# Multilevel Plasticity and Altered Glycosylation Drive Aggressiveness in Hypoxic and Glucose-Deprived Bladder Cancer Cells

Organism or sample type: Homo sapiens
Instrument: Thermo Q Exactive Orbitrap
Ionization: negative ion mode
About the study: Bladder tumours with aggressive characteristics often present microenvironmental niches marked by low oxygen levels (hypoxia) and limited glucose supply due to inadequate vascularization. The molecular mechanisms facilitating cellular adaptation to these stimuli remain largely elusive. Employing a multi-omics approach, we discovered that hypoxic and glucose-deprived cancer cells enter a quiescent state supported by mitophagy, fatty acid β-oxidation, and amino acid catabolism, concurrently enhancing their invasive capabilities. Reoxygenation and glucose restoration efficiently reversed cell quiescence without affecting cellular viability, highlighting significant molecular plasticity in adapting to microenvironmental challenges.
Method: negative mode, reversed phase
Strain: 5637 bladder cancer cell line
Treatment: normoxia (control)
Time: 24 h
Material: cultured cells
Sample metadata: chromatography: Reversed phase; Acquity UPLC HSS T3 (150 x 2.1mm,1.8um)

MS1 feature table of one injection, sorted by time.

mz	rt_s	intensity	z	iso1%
161.021	750	4.2e4	-	-
599.503	752	5.6e5	1	38
483.274	752	2.5e5	-	-
572.483	752	1.4e5	1	39
522.324	752	8.1e4	-	-
149.010	752	7.5e4	-	-
582.512	752	6.9e4	-	-
268.006	752	5.9e4	-	-
162.866	752	5.1e4	-	-
112.981	752	4.2e4	-	-
353.217	753	9.2e4	-	-
145.051	753	5.1e4	-	-
285.009	753	4.4e4	-	-
348.870	753	3.9e4	-	-
148.906	754	4.6e5	-	-
420.244	754	4.9e4	-	-
484.278	756	5.5e4	-	-
601.509	756	4.5e4	-	-
321.211	757	4.9e5	1	18
156.991	757	6.7e4	-	-
506.698	757	6.0e4	-	-
279.234	761	5.5e4	-	-
703.522	761	4.9e4	-	-
124.034	761	4.3e4	-	-
230.987	762	5.4e4	-	-
246.805	762	5.2e4	-	-
218.906	762	4.6e4	-	-
510.293	764	2.2e5	-	-
446.260	764	1.9e5	1	30
508.207	764	9.2e4	-	-
520.714	764	8.8e4	-	-
478.712	764	6.6e4	-	-
180.981	764	4.2e4	-	-
224.857	765	1.5e5	-	-
116.933	765	1.1e5	-	-
224.877	765	6.5e4	-	-
269.249	765	4.6e4	-	-
278.821	766	1.7e5	-	-
347.227	766	9.0e4	-	-
597.307	766	6.6e4	-	-
463.717	766	6.0e4	-	-
774.541	766	5.1e4	-	-
176.881	767	4.2e5	-	-
257.998	767	3.6e5	-	-
133.944	767	1.8e5	-	-
490.712	767	1.7e5	-	-
222.006	767	8.2e4	-	-
745.507	767	6.8e4	-	-
312.789	767	5.4e4	-	-
491.343	767	5.1e4	-	-
294.983	767	4.9e4	-	-
199.915	767	4.2e4	-	-
425.259	769	5.6e5	1	24
258.835	769	4.2e5	-	-
335.297	769	3.8e5	1	22
139.937	769	3.0e5	-	-
127.915	769	2.3e5	-	-
208.853	769	1.7e5	-	-
127.926	769	1.1e5	-	-
290.807	769	1.0e5	-	-
203.872	769	9.2e4	-	-
459.328	769	8.4e4	-	-
257.838	769	7.5e4	-	-
179.865	769	7.3e4	-	-
114.925	769	7.2e4	-	-
493.220	769	6.3e4	-	-
273.021	769	6.1e4	-	-
111.936	769	5.4e4	-	-
288.811	770	4.0e5	-	-
507.706	770	1.5e5	-	-
155.001	770	1.1e5	-	-
215.910	770	8.8e4	-	-
136.942	770	6.7e4	-	-
156.991	770	6.3e4	-	-
326.767	770	5.8e4	-	-
928.554	770	5.7e4	-	-
247.883	770	5.2e4	-	-
182.980	770	4.6e4	-	-
200.033	770	4.2e4	-	-
901.535	771	2.6e5	1	51
128.996	771	1.8e5	-	-
171.900	771	1.2e5	-	-
383.318	771	7.0e4	-	-
89.947	771	6.0e4	-	-
154.942	771	5.1e4	-	-
310.793	773	2.0e5	2	38
176.873	773	1.6e5	-	-
97.912	773	1.4e5	-	-
80.956	773	6.7e4	-	-
175.026	773	4.3e4	-	-
112.954	774	3.4e5	-	-
224.022	774	1.6e5	-	-
116.933	774	1.4e5	-	-
374.737	774	1.2e5	-	-
141.937	774	7.9e4	-	-
156.018	774	7.1e4	-	-
224.878	774	6.8e4	-	-
358.739	774	6.8e4	-	-
182.974	774	6.5e4	-	-
208.984	774	6.3e4	-	-
